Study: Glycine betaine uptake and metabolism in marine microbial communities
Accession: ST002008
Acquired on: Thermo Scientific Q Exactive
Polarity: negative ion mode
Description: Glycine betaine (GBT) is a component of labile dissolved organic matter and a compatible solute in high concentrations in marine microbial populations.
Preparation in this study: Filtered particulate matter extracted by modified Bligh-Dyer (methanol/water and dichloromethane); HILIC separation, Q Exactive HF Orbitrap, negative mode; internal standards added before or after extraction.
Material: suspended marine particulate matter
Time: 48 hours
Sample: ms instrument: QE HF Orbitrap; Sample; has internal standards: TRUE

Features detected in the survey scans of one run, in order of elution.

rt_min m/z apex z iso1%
0.72 61.9982 2.0e5 - -
0.74 61.0175 6.5e5 - -
0.74 61.0269 3.0e5 - -
0.74 227.2017 1.5e5 - -
0.74 89.0232 1.1e5 - -
0.75 128.0092 1.1e5 - -
0.77 227.9465 2.1e5 - -
0.77 325.1847 1.5e5 - -
0.78 82.0287 7.4e5 - -
0.78 134.0351 7.3e5 - -
0.78 121.0509 7.2e5 - -
0.78 148.0508 6.5e5 - -
0.78 123.0554 6.4e5 - -
0.78 131.0353 6.1e5 - -
0.78 81.0446 5.6e5 - -
0.78 171.0670 5.4e5 - -
0.78 150.0664 5.4e5 - -
0.78 99.0189 5.3e5 - -
0.78 95.0240 5.1e5 - -
0.78 65.9972 5.1e5 - -
0.78 147.0668 4.9e5 - -
0.78 186.0780 4.2e5 - -
0.78 134.0715 3.1e5 - -
0.78 162.0666 3.0e5 - -
0.78 60.9786 2.2e5 - -
0.78 336.3277 1.8e5 - -
0.86 61.0020 6.2e5 - -
0.88 96.9763 1.1e5 - -
0.89 120.0557 6.8e5 - -
0.89 136.0507 5.6e5 - -
0.89 121.0509 5.4e5 - -
0.89 124.0506 5.2e5 - -
0.89 110.0349 5.0e5 - -
0.89 111.0553 4.4e5 - -
0.91 96.9687 1.8e5 - -
0.91 180.9888 1.8e5 - -
0.91 115.0390 1.7e5 - -
0.91 72.9920 1.5e5 - -
0.91 63.9995 1.4e5 - -
0.94 227.9405 2.4e5 - -
0.94 195.9054 1.7e5 - -
0.94 89.0232 1.6e5 - -
0.94 146.9652 1.6e5 - -
0.94 128.0343 1.0e5 - -
0.96 344.9794 1.4e5 - -
0.96 115.0026 1.2e5 - -
0.97 60.8696 6.5e5 - -
0.99 115.0754 5.1e5 - -
0.99 60.9567 3.7e5 - -
0.99 61.0276 2.5e5 - -
1.02 133.0510 4.1e5 - -
1.02 121.0509 3.7e5 - -
1.02 130.0402 3.4e5 - -
1.02 134.0351 2.9e5 - -
1.02 159.0670 2.9e5 - -
1.02 163.0618 2.8e5 - -
1.02 131.0354 2.5e5 - -
1.02 162.0666 2.1e5 - -
1.02 107.0241 1.8e5 - -
1.02 186.0781 1.6e5 - -
1.03 61.0042 2.4e5 - -
1.03 227.9351 2.3e5 - -
1.05 60.9739 1.7e5 - -
1.05 239.1400 1.4e5 - -
1.07 74.0235 2.0e5 - -
1.07 84.9895 1.3e5 - -
1.07 128.0091 1.3e5 - -
1.10 145.0510 3.7e5 - -
1.10 140.9797 9.8e4 - -
1.11 60.9566 3.0e5 - -
1.11 61.0368 1.7e5 - -
1.11 95.9790 1.3e5 - -
1.13 281.2485 3.5e5 - -
1.16 63.9995 1.6e5 - -
1.18 96.0080 1.1e5 - -
1.19 61.0270 2.9e5 - -
1.19 162.9594 1.9e5 - -
1.19 141.0006 1.5e5 - -
1.19 60.0161 1.3e5 - -
1.24 92.0242 7.3e5 - -
1.24 105.0447 7.2e5 - -
1.24 120.0557 7.1e5 - -
1.24 121.0509 6.8e5 - -
1.24 130.0401 6.7e5 - -
1.24 133.0510 5.5e5 - -
1.24 123.0555 4.6e5 - -
1.24 147.0667 4.5e5 - -
1.24 163.0618 4.0e5 - -
1.24 159.0668 3.8e5 - -
1.24 148.0508 3.8e5 - -
1.24 150.0665 3.5e5 - -
1.24 124.0506 2.1e5 - -
1.24 138.0664 2.1e5 - -
1.24 60.9739 1.6e5 - -
1.24 297.1535 1.1e5 - -
1.25 227.9258 2.4e5 - -
1.25 87.0188 1.4e5 - -
1.27 60.8695 5.1e5 - -
1.27 99.0188 2.8e5 - -
1.29 178.9023 1.5e5 - -
1.29 122.9665 1.1e5 - -
1.33 63.9995 1.5e5 - -
1.35 89.0233 1.1e5 - -
1.36 284.2681 3.3e5 - -
1.36 100.0030 9.4e4 - -
1.38 146.9651 1.8e5 - -
1.43 91.0291 7.3e5 - -
1.43 120.0557 6.1e5 - -
1.43 145.0511 3.2e5 - -
1.43 92.0242 2.7e5 - -
1.43 150.0665 2.3e5 - -
1.43 136.0507 2.0e5 - -
1.43 213.0733 1.7e5 - -
1.43 80.0106 1.7e5 - -
1.43 188.9390 1.4e5 - -
1.43 96.9687 1.2e5 - -
1.43 137.9396 1.0e5 - -
1.46 111.0553 1.1e5 - -
1.47 117.9276 7.1e5 - -
1.47 61.0095 1.6e5 - -
1.47 102.0549 1.6e5 - -
1.51 60.8695 7.1e5 - -
1.51 227.9217 2.0e5 - -
1.52 98.0236 3.1e5 - -
1.52 228.9318 1.8e5 - -
1.52 115.0390 1.2e5 - -
1.54 281.2490 1.3e5 - -
1.55 244.8748 9.6e4 - -
1.58 61.0359 3.2e5 - -
1.58 188.9390 1.5e5 - -
1.58 154.0866 1.4e5 - -
1.62 96.0080 1.4e5 - -
1.63 60.9571 2.6e5 - -
1.63 227.9178 2.2e5 - -
1.63 128.0344 1.1e5 - -
1.65 128.0091 1.3e5 - -
1.65 195.9055 8.8e4 - -
1.67 61.0174 7.3e5 - -
1.67 317.1398 4.6e5 - -
1.67 210.0592 3.3e5 - -
1.68 311.1690 2.9e5 - -
1.68 297.1534 2.5e5 - -
1.71 144.9639 6.8e5 - -
1.71 214.0804 2.7e5 - -
1.73 209.0672 3.4e5 - -
1.73 95.0240 1.8e5 - -
1.73 108.0556 1.1e5 - -
1.76 87.0076 1.4e5 - -
1.76 128.0343 1.2e5 - -
1.76 141.0005 1.2e5 - -
1.76 115.0391 9.1e4 - -
1.78 117.0183 1.3e5 - -
1.78 251.0959 1.3e5 - -
1.79 215.0740 2.7e5 - -
1.79 227.2016 2.1e5 - -
1.79 92.0494 1.4e5 - -
1.81 121.0509 6.3e5 - -
1.81 163.0617 5.6e5 - -
1.81 133.0510 5.5e5 - -
1.81 118.9915 5.2e5 - -
1.81 159.0669 3.8e5 - -
1.81 118.0400 3.7e5 - -
1.81 198.0781 2.2e5 - -
1.81 297.1471 1.8e5 - -
1.81 229.1444 1.6e5 - -
1.81 160.0509 1.5e5 - -
1.81 325.1847 1.3e5 - -
1.81 239.1063 1.1e5 - -
1.82 293.1762 7.4e5 1 31
1.82 215.1650 2.3e5 - -
1.84 120.0557 6.8e5 - -
1.84 105.0447 5.4e5 - -
1.84 130.0401 5.1e5 - -
1.84 157.0513 5.0e5 - -
1.84 131.0354 4.6e5 - -
1.84 171.0669 3.9e5 - -
1.84 201.1492 2.4e5 - -
1.84 189.0776 2.0e5 - -
1.84 61.0084 1.8e5 - -
1.84 247.9316 1.5e5 - -
1.84 213.0877 1.0e5 - -
1.86 60.9823 6.7e5 - -
1.86 87.0189 1.2e5 - -
1.86 157.0111 9.8e4 - -
1.86 165.0404 9.1e4 - -
1.87 61.0368 1.7e5 - -
1.87 122.9665 9.8e4 - -
1.89 136.0507 4.5e5 - -
1.89 187.1334 3.9e5 - -
1.89 185.1542 2.7e5 - -
1.89 61.0056 1.9e5 - -
1.90 68.0130 7.3e5 - -
1.90 123.0554 6.0e5 - -
1.90 82.0286 5.9e5 - -
1.90 110.0349 5.8e5 - -
1.90 111.0553 5.6e5 - -
1.90 99.0189 5.1e5 - -
1.90 134.0350 4.8e5 - -
1.90 95.0240 4.7e5 - -
1.90 150.0665 4.6e5 - -
1.90 124.0506 4.5e5 - -
1.90 138.0663 4.4e5 - -
1.90 147.0668 4.3e5 - -
1.90 81.0446 4.2e5 - -
1.90 148.0507 4.1e5 - -
1.90 173.0825 2.9e5 - -
1.90 175.0619 2.9e5 - -
1.90 74.0235 2.8e5 - -
1.90 61.9983 2.1e5 - -
1.90 111.0189 1.6e5 - -
1.92 253.1449 3.2e5 - -
1.92 209.1544 1.4e5 - -
1.93 61.0174 6.3e5 - -
1.93 61.0268 2.9e5 - -
1.93 128.0091 1.5e5 - -
1.95 115.0753 3.9e5 - -
1.95 336.3275 1.6e5 - -
1.95 138.0187 1.3e5 - -
1.98 95.9790 1.3e5 - -
2.00 63.9995 1.7e5 - -
2.00 211.1336 1.0e5 - -
2.02 235.9846 4.1e5 - -
2.02 449.1702 1.4e5 - -
2.03 159.1019 5.4e5 - -
2.03 227.9110 2.3e5 - -
2.06 141.0005 1.2e5 - -
2.08 100.0393 2.0e5 - -
2.08 281.2490 1.4e5 - -
2.08 239.1400 1.2e5 - -
2.09 188.0962 1.8e5 - -
2.09 215.9594 1.6e5 - -
2.11 109.0397 6.9e5 - -
2.11 107.0352 5.0e5 - -
2.11 65.0134 4.9e5 - -
2.11 165.0402 2.5e5 - -
2.11 312.1280 2.2e5 - -
2.11 95.0239 1.5e5 - -
2.11 96.9687 1.4e5 - -
2.11 114.0186 1.2e5 - -
2.13 61.0033 3.0e5 - -
2.13 61.9912 1.3e5 - -
2.13 201.1129 1.0e5 - -
2.14 60.9565 3.3e5 - -
2.14 215.1650 2.9e5 - -
2.16 196.0975 2.7e5 - -
2.16 87.0076 1.6e5 - -
2.16 87.0189 1.1e5 - -
2.17 185.1177 2.9e5 - -
2.19 145.0861 5.8e5 - -
2.19 112.9362 3.7e5 - -
2.19 223.1339 3.2e5 - -
2.19 199.0067 2.9e5 - -
2.19 167.9589 2.8e5 - -
2.19 336.3277 1.4e5 - -
2.19 136.8908 1.2e5 - -
2.19 128.0091 9.3e4 - -
2.20 205.1231 3.6e5 - -
2.22 201.0224 5.9e5 - -
2.22 92.0495 1.8e5 - -
2.22 137.0234 1.6e5 - -
2.22 84.9895 9.9e4 - -
2.23 180.0330 2.9e5 - -
2.23 179.0345 1.4e5 - -
2.25 175.0969 4.0e5 - -
2.25 60.9739 1.4e5 - -
2.27 171.0115 6.8e5 - -
2.27 61.0044 2.9e5 - -
2.27 129.0547 2.3e5 - -
2.28 317.0918 2.1e5 - -
2.28 201.1493 2.0e5 - -
2.30 65.0134 2.2e5 - -
2.31 245.1395 5.4e5 - -
2.31 171.1020 4.5e5 - -
2.31 242.1763 3.1e5 - -
2.31 193.0503 2.7e5 - -
2.31 61.0087 1.6e5 - -
2.31 171.0308 1.4e5 - -
2.33 68.0130 2.6e5 - -
2.33 457.2659 1.6e5 - -
2.33 139.0061 1.4e5 - -
2.33 117.0183 1.4e5 - -
2.34 149.0600 3.7e5 - -
2.34 383.0963 2.4e5 - -
2.34 154.0865 2.4e5 - -
2.34 60.9782 2.0e5 - -
2.36 61.0359 3.4e5 - -
2.36 413.2400 2.2e5 - -
2.36 138.0187 1.7e5 - -
2.37 227.9059 2.0e5 - -
2.37 128.0343 1.4e5 - -
2.39 199.0971 4.5e5 - -
2.39 114.0186 1.9e5 - -
2.39 123.9010 1.1e5 - -
2.39 78.9177 1.0e5 - -
2.41 132.0558 6.3e5 - -
2.41 120.0557 4.0e5 - -
2.41 145.0512 4.0e5 - -
2.41 148.0508 3.1e5 - -
2.41 133.0510 3.1e5 - -
2.41 118.0400 2.8e5 - -
2.41 105.0447 2.7e5 - -
2.41 171.0668 2.6e5 - -
2.41 136.0506 2.3e5 - -
2.41 134.0351 2.2e5 - -
2.41 150.0664 2.0e5 - -
2.41 123.0554 1.9e5 - -
2.41 80.9156 1.9e5 - -
2.41 560.8767 1.8e5 - -
2.41 100.0029 1.0e5 - -
2.42 369.2133 3.1e5 - -
2.42 60.9736 2.0e5 - -
2.42 239.1401 1.4e5 - -
2.44 187.1334 3.1e5 - -
2.44 191.0313 1.9e5 - -
2.44 136.8907 1.1e5 - -
2.45 169.0079 3.4e5 - -
2.45 325.1866 3.2e5 - -
2.45 183.1021 1.7e5 - -
2.47 60.9573 2.9e5 - -
2.47 148.0697 1.5e5 - -
2.48 63.9995 1.5e5 - -
2.48 273.0652 1.3e5 - -
2.48 189.1128 1.3e5 - -
2.48 162.9593 1.1e5 - -
2.50 132.0557 5.9e5 - -
2.50 91.0290 5.7e5 - -
2.50 135.0442 3.5e5 - -
2.50 121.0509 3.2e5 - -
2.50 131.0353 2.7e5 - -
2.50 119.9936 2.1e5 - -
2.50 159.1019 1.9e5 - -
2.50 110.0349 1.5e5 - -
2.51 281.1609 3.0e5 - -
2.53 311.1691 1.9e5 - -
2.53 122.9664 1.1e5 - -
2.54 61.0270 3.4e5 - -
2.54 173.0816 1.4e5 - -
2.54 151.0393 1.2e5 - -
2.54 246.1500 9.4e4 - -
2.56 237.1345 2.7e5 - -
2.56 61.0048 2.3e5 - -
2.57 136.0506 1.6e5 - -
2.57 156.9958 1.5e5 - -
2.60 167.0867 3.8e5 - -
2.60 165.0401 1.6e5 - -
2.60 185.0815 1.1e5 - -
2.62 117.0184 1.3e5 - -
2.63 60.8695 6.6e5 - -
2.63 169.0864 1.5e5 - -
2.66 135.0912 3.2e5 - -
2.66 88.0392 2.8e5 - -
2.68 487.3065 5.9e5 1 29
2.68 484.9245 4.2e5 - -
2.68 488.9200 3.8e5 - -
2.68 157.0862 2.7e5 - -
2.68 227.9010 2.3e5 - -
2.68 151.0392 1.9e5 - -
2.69 140.0094 5.1e5 - -
2.69 143.0705 4.3e5 - -
2.69 129.0547 3.9e5 - -
2.69 257.1760 2.8e5 - -
2.69 263.1350 2.4e5 - -
2.69 187.0970 2.3e5 - -
2.69 226.1581 1.8e5 - -
2.69 285.1265 1.6e5 - -
2.71 261.1376 5.2e5 - -
2.71 117.0546 3.2e5 - -
2.71 288.1568 2.6e5 - -
2.71 214.0098 1.9e5 - -
2.72 85.0284 4.4e5 - -
2.72 186.1132 1.5e5 - -
2.75 60.8695 6.4e5 - -
2.75 68.0130 2.9e5 - -
2.75 81.0446 2.2e5 - -
2.75 145.0510 2.1e5 - -
2.75 78.9176 1.3e5 - -
2.75 136.0506 1.3e5 - -
2.75 229.1444 1.2e5 - -
2.75 90.9702 1.1e5 - -
2.77 239.1398 9.6e4 - -
2.78 118.9172 2.4e5 - -
2.78 102.0549 1.6e5 - -
2.78 111.0553 1.4e5 - -
2.78 128.0342 1.2e5 - -
2.78 87.0188 1.1e5 - -
2.80 60.9785 2.7e5 - -
2.81 60.9800 5.1e5 - -
2.81 87.0440 4.1e5 - -
2.83 133.9908 2.7e5 - -
2.83 150.0664 1.3e5 - -
2.84 120.0557 3.3e5 - -
2.84 99.0188 1.8e5 - -
2.84 117.0183 1.0e5 - -
2.86 61.0173 7.2e5 - -
2.86 87.0076 1.4e5 - -
2.87 560.8757 1.0e5 - -
2.90 167.0568 1.1e5 - -
2.92 165.0186 3.5e5 - -
2.92 130.0401 2.1e5 - -
2.92 118.0401 2.0e5 - -
